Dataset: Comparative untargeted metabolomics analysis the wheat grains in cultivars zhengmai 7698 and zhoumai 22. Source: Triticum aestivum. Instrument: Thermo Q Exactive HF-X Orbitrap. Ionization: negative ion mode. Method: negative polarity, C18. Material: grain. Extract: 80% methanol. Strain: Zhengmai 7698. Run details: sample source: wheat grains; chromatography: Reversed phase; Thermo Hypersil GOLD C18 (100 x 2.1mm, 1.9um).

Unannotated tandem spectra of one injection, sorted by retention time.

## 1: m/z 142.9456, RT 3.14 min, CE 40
62.423	100
71.305	62
74.565	59
118.954	58
85.822	57
55.121	48
105.902	47

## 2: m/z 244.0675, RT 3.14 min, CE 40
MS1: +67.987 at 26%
221.533	100
221.509	96
216.074	94
244.070	78
66.155	40
217.304	38
156.461	38
90.388	37
90.827	35

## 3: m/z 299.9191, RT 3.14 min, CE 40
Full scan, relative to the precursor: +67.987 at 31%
219.534	100
219.508	60
231.933	36
81.981	30
82.989	28
62.358	26
70.125	24
76.187	22
70.344	21

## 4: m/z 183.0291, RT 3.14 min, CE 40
183.030	100
168.006	95
124.016	61
94.916	46
137.021	44
139.058	34
138.907	20
139.040	20
138.964	14
109.048	13
116.996	12
154.961	10
121.027	9
163.002	9
115.040	9
139.003	9
138.988	7
123.006	7

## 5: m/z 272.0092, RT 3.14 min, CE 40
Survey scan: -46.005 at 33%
226.006	100
221.516	89
216.591	33
243.862	30
204.089	30
216.543	30
168.624	28
99.727	27
107.473	25
80.540	24
51.693	23
51.331	23

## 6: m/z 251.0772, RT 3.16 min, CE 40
183.028	100
59.013	65
251.080	58
158.873	55
121.027	48
222.922	46
210.076	44

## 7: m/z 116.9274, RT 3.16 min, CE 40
116.929	100
62.379	31
76.275	25
105.668	24
68.309	24
63.921	22

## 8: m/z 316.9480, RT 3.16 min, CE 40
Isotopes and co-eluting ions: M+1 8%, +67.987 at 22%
215.242	100
112.985	77
300.995	37
215.217	14
136.909	12
180.973	10
60.901	9

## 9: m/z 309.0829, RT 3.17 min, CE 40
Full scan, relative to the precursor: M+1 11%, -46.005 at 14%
309.085	100
59.013	68
300.982	64
146.082	50
98.911	22

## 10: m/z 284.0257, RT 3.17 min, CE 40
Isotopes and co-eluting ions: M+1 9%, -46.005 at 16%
256.034	100
98.956	43
142.947	37
114.951	35
228.036	34
94.994	25

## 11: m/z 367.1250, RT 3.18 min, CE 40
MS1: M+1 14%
217.828	100
367.128	45
301.002	28
300.968	25
104.958	21
256.845	21
163.828	17

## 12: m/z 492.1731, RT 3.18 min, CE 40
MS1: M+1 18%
492.175	100
300.994	96
150.057	85
122.062	59
474.170	54
94.062	49
173.186	45
284.134	44
76.031	40

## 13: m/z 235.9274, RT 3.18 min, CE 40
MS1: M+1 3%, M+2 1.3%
120.997	100
115.004	92
152.998	47
103.920	40
132.990	34
188.823	27

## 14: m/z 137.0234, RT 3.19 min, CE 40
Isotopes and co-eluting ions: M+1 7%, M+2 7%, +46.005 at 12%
79.052	100
65.946	97
72.090	94
72.053	91

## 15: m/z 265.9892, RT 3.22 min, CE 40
134.046	100
150.042	39
219.846	31
219.985	12
133.016	10
237.996	8

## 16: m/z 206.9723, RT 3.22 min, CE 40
162.982	100
118.992	57
206.972	44
161.045	16
75.002	14
73.029	4
92.995	4
163.025	3

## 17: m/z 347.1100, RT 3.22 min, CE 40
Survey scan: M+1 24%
218.199	100
218.225	39
300.999	38
312.886	22
119.116	18
110.957	18
78.959	18

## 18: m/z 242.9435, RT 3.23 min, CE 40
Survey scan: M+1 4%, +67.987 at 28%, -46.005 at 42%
174.955	100
146.960	71
118.967	17
198.202	3

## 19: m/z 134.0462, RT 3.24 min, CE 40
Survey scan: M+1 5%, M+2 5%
134.047	100
62.383	61
56.226	59
62.380	58
91.374	55
76.136	52
77.571	50
72.977	47

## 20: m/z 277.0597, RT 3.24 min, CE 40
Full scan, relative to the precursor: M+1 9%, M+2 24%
217.752	100
190.004	48
120.122	45
61.956	39

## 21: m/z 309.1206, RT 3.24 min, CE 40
217.988	100
309.121	65
59.013	57
300.986	43
146.083	40
217.962	38
173.046	22
79.925	19
229.986	18
88.011	17

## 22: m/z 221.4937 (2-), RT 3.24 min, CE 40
192.929	100
174.920	49
128.093	15
438.823	14
392.916	14
92.996	14
158.924	14
62.409	12
184.286	12
217.949	12
53.496	11
173.373	11
92.772	11
54.984	10

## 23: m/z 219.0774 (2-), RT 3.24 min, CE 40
157.076	100
89.024	82
190.989	80
172.959	46
154.947	44
172.977	40
135.007	36
300.974	35
301.010	30
161.046	26
170.962	24
75.008	23
106.664	19
155.012	19
95.347	18
101.120	18
64.056	17

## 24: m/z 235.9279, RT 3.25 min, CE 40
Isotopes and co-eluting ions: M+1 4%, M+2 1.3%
120.997	100
115.003	72
189.152	37
89.017	35

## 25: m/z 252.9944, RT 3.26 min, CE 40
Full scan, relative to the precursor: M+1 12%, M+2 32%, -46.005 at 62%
217.027	100
83.937	83
111.009	80

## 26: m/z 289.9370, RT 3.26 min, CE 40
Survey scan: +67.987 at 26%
216.175	100
216.202	45
243.883	17
174.957	16
244.819	15
102.055	13

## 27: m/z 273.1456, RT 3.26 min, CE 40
218.056	100
227.070	66
184.062	18
226.225	16
72.931	13

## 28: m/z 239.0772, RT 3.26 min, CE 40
210.896	100
102.956	77
130.993	45
56.958	36
154.201	30

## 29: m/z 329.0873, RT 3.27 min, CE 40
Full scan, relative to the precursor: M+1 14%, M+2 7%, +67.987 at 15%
61.988	100
329.092	80
59.013	50
122.037	50
198.938	44
123.045	40

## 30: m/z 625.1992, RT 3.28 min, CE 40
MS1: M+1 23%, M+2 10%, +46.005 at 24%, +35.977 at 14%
221.515	100
221.537	46
300.997	41
343.078	37
170.693	34
55.214	30

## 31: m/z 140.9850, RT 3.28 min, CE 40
62.416	100
55.401	58
59.171	55

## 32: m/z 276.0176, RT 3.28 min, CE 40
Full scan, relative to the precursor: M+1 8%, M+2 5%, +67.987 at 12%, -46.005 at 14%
186.022	100
248.022	79
217.873	46
102.949	23
181.898	20
204.034	20
217.847	18
103.920	18
232.029	16
230.014	15
229.876	12
273.849	9
184.007	9
97.010	8
119.968	8

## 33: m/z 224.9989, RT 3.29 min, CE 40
89.024	100
59.013	84
179.057	78
153.056	54
225.001	52
71.013	40
138.032	37

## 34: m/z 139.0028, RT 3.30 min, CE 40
121.253	100
52.918	95
62.349	87

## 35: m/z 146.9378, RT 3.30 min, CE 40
76.999	100
100.987	73
54.880	70
81.402	69
118.167	66

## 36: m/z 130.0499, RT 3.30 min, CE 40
62.377	100
56.852	86
58.001	82
107.080	82
76.816	80

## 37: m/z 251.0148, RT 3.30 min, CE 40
183.029	100
137.022	33
121.027	29
147.943	26
209.987	26
53.016	25
57.034	24

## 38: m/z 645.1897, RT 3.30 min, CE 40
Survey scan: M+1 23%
301.006	100
520.084	83
379.744	83
208.867	82
258.923	72
64.890	70

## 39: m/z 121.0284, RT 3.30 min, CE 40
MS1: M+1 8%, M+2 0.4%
121.028	100
75.166	6
64.246	5
74.711	5

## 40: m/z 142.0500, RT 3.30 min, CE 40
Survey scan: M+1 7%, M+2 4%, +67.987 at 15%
62.383	100
136.368	74
83.293	71

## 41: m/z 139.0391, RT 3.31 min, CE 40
62.372	100
133.151	85
125.442	84
80.853	84

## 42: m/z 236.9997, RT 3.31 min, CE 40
214.033	100
120.996	16
115.004	14
147.941	8
82.972	7
101.112	6

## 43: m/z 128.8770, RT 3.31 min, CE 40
88.369	100
65.844	87
68.023	83
51.864	80
71.864	73
51.992	70

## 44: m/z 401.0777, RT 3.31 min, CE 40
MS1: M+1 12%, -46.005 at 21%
216.794	100
135.032	34
401.081	25
301.001	24
205.019	20
114.985	14
151.008	14
71.013	12
376.372	11

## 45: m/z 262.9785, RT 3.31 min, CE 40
214.992	100
215.018	59
151.002	27
111.009	19
67.910	13
97.015	12

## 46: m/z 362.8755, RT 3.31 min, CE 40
295.105	100
214.989	75
301.004	53
125.935	45
61.988	44

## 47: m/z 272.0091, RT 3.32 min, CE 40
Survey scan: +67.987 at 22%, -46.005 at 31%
226.004	100
243.867	33
204.089	28
198.009	26
200.871	20
54.018	18

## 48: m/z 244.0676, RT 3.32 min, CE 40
219.151	100
216.072	86
56.057	19
97.963	17

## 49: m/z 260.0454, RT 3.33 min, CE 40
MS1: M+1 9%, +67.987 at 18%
260.046	100
130.086	64
221.845	26
232.053	25
230.037	20
232.030	13
223.842	13
139.848	11

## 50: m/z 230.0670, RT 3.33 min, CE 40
186.024	100
181.898	87
99.925	85
185.927	77
230.068	74
212.058	69
102.055	35
102.948	34
64.957	29
87.925	28

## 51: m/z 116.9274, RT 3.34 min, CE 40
116.928	100
62.368	29
62.371	24
115.287	24
75.080	20
53.455	19
